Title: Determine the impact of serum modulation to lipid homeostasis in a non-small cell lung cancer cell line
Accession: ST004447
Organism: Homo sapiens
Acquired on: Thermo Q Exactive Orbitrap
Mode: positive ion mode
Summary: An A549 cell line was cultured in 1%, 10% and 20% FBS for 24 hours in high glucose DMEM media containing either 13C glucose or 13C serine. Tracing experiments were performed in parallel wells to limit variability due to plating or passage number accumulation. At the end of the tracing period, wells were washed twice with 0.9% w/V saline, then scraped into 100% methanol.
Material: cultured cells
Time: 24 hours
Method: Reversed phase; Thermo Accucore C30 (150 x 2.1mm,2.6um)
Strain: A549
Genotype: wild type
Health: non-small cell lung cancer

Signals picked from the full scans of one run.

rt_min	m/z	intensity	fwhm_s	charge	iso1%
16.88	748.539	1.2e5	7	1	61
16.88	693.571	1.2e5	8	1	60
16.89	738.506	4.8e5	6	1	46
16.89	254.161	1.1e5	132	-	-
16.90	792.552	1.3e5	10	1	55
16.90	784.646	1.1e5	19	-	-
16.92	699.545	2.3e5	10	-	-
16.92	285.184	1.1e5	251	-	-
16.93	628.528	1.5e5	6	1	37
16.93	910.540	1.4e5	6	1	48
16.94	695.531	6.8e5	10	1	51
16.94	705.565	5.3e5	10	1	55
16.94	905.584	5.2e5	7	1	44
16.94	703.559	5.1e5	9	-	-
16.94	704.561	4.5e5	9	-	-
16.94	700.548	3.9e5	10	-	-
16.94	709.578	2.3e5	9	-	-
16.94	779.630	1.7e5	20	-	-
16.94	326.128	1.3e5	221	-	-
16.94	902.574	1.3e5	9	1	54
16.95	698.541	2.3e5	10	-	-
16.95	632.276	1.8e5	5	-	-
16.95	324.201	1.6e5	381	-	-
16.95	822.582	1.1e5	12	-	-
16.95	778.626	1.1e5	23	-	-
16.96	649.303	1.7e5	5	-	-
16.96	447.346	1.3e5	7	-	-
16.97	586.437	5.5e5	6	1	36
16.99	539.162	1.9e5	19	-	-
16.99	874.273	1.2e5	6	-	-
17.00	891.300	2.5e5	5	1	37
17.02	821.579	1.8e5	12	-	-
17.03	714.505	1.2e5	17	1	51
17.03	610.576	1.2e5	11	-	-
17.04	790.587	7.7e5	11	-	-
17.04	799.616	6.2e5	9	1	27
17.04	728.570	5.4e5	28	-	-
17.04	640.586	4.7e5	8	1	50
17.05	789.583	5.7e5	9	-	-
17.05	788.579	4.3e5	8	-	-
